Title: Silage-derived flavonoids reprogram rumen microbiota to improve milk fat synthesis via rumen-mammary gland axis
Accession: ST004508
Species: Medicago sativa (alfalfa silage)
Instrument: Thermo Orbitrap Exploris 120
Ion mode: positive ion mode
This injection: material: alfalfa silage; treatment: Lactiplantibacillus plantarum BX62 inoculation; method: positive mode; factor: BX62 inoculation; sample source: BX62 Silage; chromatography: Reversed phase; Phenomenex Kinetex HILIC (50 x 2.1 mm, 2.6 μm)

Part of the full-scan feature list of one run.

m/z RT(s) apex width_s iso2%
328.223 140 1.5e6 10 -
236.095 140 1.5e6 7 -
101.023 141 7.4e6 5 -
129.055 141 6.0e6 5 -
326.208 141 5.9e6 15 -
147.065 141 1.4e6 5 -
242.011 141 3.8e6 6 -
191.029 141 1.8e6 5 -
122.528 141 1.5e6 6 -
134.036 141 1.5e6 6 -
291.102 141 1.4e6 5 -
408.180 142 5.6e6 7 -
243.170 142 2.9e6 5 -
320.124 142 2.3e6 5 -
431.122 142 2.1e6 5 -
415.148 143 9.8e6 5 -
431.143 143 6.1e6 5 -
293.153 143 2.4e6 6 -
261.123 143 1.3e6 6 -
99.512 143 1.3e6 47 -
409.161 143 7.8e6 5 3
223.096 144 6.8e6 4 -
245.186 144 5.5e6 6 -
456.213 144 1.6e6 5 -
197.128 144 8.0e6 5 -
463.158 144 2.7e6 5 -
240.196 144 1.3e6 12 -
194.190 144 9.4e6 8 -
353.134 144 4.6e6 7 -
399.177 144 2.8e6 4 -
376.187 144 2.1e6 10 -
276.144 144 1.5e6 4 -
254.102 145 1.6e6 7 -
279.170 145 3.2e6 6 -
137.060 145 1.9e6 5 -
417.127 145 1.5e6 4 -
266.124 145 1.5e6 16 -
697.272 146 3.1e6 3 -
234.062 146 1.9e6 5 -
391.244 146 1.7e6 5 -
144.081 146 3.4e6 6 -
300.090 146 1.6e6 4 -
222.135 146 1.5e6 5 -
376.198 147 4.8e6 7 -
233.985 147 1.9e6 6 -
329.074 147 1.4e6 6 -
183.078 147 1.3e6 3 -
307.093 147 4.3e6 7 -
194.118 147 2.4e6 4 -
427.172 147 2.2e6 9 -
252.145 148 3.6e6 4 -
409.199 148 2.6e6 6 -
213.074 148 2.1e6 5 -
245.136 148 1.9e6 5 -
317.121 148 6.4e6 3 -
713.267 148 2.3e6 4 -
312.165 148 2.2e6 4 -
493.156 148 2.1e6 4 -
333.095 148 1.3e6 3 -
250.144 149 1.8e6 3 -
267.157 149 1.7e6 4 -
177.148 149 1.3e6 6 -
141.127 149 1.5e6 6 -
199.130 149 1.5e6 5 -
251.175 149 4.2e6 4 -
339.029 149 2.8e6 11 -
329.148 149 1.6e6 4 -
256.100 149 1.3e6 5 -
239.049 149 1.2e6 5 -
277.032 150 5.6e6 10 -
180.102 150 2.1e6 4 -
391.150 150 1.8e6 3 -
167.070 150 5.3e6 4 -
214.086 150 2.5e6 4 -
431.131 151 1.6e6 4 -
170.060 151 5.7e6 12 -
587.159 151 3.2e6 3 14
373.128 151 1.9e6 4 -
384.213 151 1.3e6 13 -
283.068 151 1.3e6 8 -
433.134 151 6.9e6 3 -
565.177 151 6.4e6 3 7
455.116 151 1.8e6 3 -
205.091 151 1.6e6 3 -
278.011 151 1.5e6 5 -
503.214 151 1.4e6 6 -
240.084 151 1.3e6 17 -
215.081 152 8.1e6 13 -
324.105 152 4.3e6 3 -
302.123 152 2.0e6 4 -
203.031 152 1.6e6 5 -
319.150 152 1.5e6 9 -
192.065 152 1.7e6 4 -
262.165 152 1.4e6 8 -
273.181 153 4.7e6 4 -
627.230 153 1.6e6 5 -
405.106 153 1.9e6 4 -
298.097 153 1.5e6 4 -
561.252 154 8.1e6 4 6
209.154 154 6.0e6 10 -
556.297 154 5.2e6 4 -
543.169 154 2.9e6 3 -
289.112 154 1.8e6 4 -
263.139 154 9.9e6 4 -
521.187 154 2.5e6 3 -
306.191 154 2.4e6 6 -
342.239 154 2.4e6 10 -
138.055 154 2.2e6 4 -
90.507 154 1.9e6 77 -
317.113 154 1.4e6 7 -
90.526 155 3.9e6 126 -
227.104 155 1.7e6 3 -
408.225 155 1.5e6 4 -
215.125 155 2.3e6 5 -
270.145 155 1.4e6 8 -
334.140 155 1.3e6 6 -
494.214 155 1.3e6 5 -
265.116 155 6.0e6 10 -
267.120 155 3.2e6 8 -
220.119 155 1.7e6 5 -
193.086 155 1.5e6 4 -
211.130 156 9.4e6 3 -
153.127 156 6.4e6 4 -
257.186 156 3.4e6 3 -
318.181 156 8.9e6 4 -
250.130 156 3.5e6 4 -
500.189 156 1.3e6 4 -
351.158 157 6.0e6 6 -
197.081 157 5.1e6 3 -
311.147 157 3.2e6 14 -
295.092 157 2.0e6 6 -
251.114 157 1.5e6 3 -
337.139 157 1.3e6 6 -
395.095 157 1.2e6 4 -
196.094 157 6.4e6 6 -
128.107 157 4.0e6 6 -
597.182 157 2.9e6 4 -
305.222 157 1.9e6 11 -
156.102 157 1.9e6 6 -
171.101 157 1.5e6 4 -
383.157 157 1.3e6 3 -
225.110 157 1.2e6 4 -
584.272 157 1.7e6 4 -
236.131 157 1.6e6 3 -
234.135 157 1.4e6 6 -
305.063 157 1.4e6 11 -
305.022 157 1.2e6 4 -
179.034 158 4.5e6 4 -
179.106 158 2.1e6 4 -
158.117 158 1.4e6 9 -
392.230 158 1.3e6 5 -
204.123 159 6.9e6 9 -
226.105 159 5.1e6 8 -
227.091 159 4.6e6 3 15
85.076 159 2.8e6 6 -
232.191 159 7.0e6 4 -
407.182 159 4.1e6 3 -
429.163 159 4.0e6 3 -
408.180 159 3.7e6 5 -
311.076 159 2.2e6 4 -
244.097 159 1.4e6 4 -
262.128 159 1.3e6 5 -
697.272 159 9.5e6 6 10
351.069 159 5.5e6 5 -
231.113 159 5.1e6 3 -
375.127 159 2.5e6 6 -
332.113 159 1.9e6 9 -
346.235 159 1.9e6 4 -
284.110 159 1.3e6 4 -
89.507 160 3.9e6 73 -
293.079 160 3.2e6 3 -
163.075 160 3.0e6 3 -
399.128 160 2.5e6 3 -
251.139 160 1.9e6 3 -
332.207 160 1.5e6 4 -
255.123 160 9.2e6 3 -
237.112 160 6.5e6 3 -
304.129 160 1.7e6 4 -
559.216 161 5.9e6 4 11
801.397 161 3.0e6 5 14
401.201 161 2.6e6 4 -
389.217 161 2.2e6 3 -
271.071 161 2.1e6 4 -
308.222 161 1.8e6 4 -
289.082 161 1.6e6 5 -
521.260 161 1.4e6 3 -
280.107 161 5.2e6 3 -
227.164 161 3.6e6 7 -
186.112 161 3.6e6 17 -
239.128 161 2.2e6 6 -
341.196 161 1.5e6 3 -
245.095 161 1.4e6 3 -
393.153 161 1.3e6 4 -
285.161 161 1.9e6 3 -
193.122 161 1.5e6 7 -
670.329 162 2.9e6 3 -
251.125 162 1.9e6 3 -
336.192 162 1.4e6 3 -
547.333 162 8.1e6 3 -
279.120 162 7.2e6 3 -
